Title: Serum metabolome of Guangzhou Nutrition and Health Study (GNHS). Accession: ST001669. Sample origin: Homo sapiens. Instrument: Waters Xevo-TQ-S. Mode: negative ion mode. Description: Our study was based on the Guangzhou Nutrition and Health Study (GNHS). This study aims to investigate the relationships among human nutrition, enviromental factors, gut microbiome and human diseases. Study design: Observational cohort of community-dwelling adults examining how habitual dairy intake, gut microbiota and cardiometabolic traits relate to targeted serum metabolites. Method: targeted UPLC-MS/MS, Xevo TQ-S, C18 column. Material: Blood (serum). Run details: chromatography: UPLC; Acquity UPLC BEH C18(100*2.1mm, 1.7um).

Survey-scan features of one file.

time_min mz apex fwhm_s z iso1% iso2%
8.08 298.000 7.2e3 2 - - -
8.15 298.000 5.7e3 2 - - -
8.33 298.000 1.1e3 2 - - -
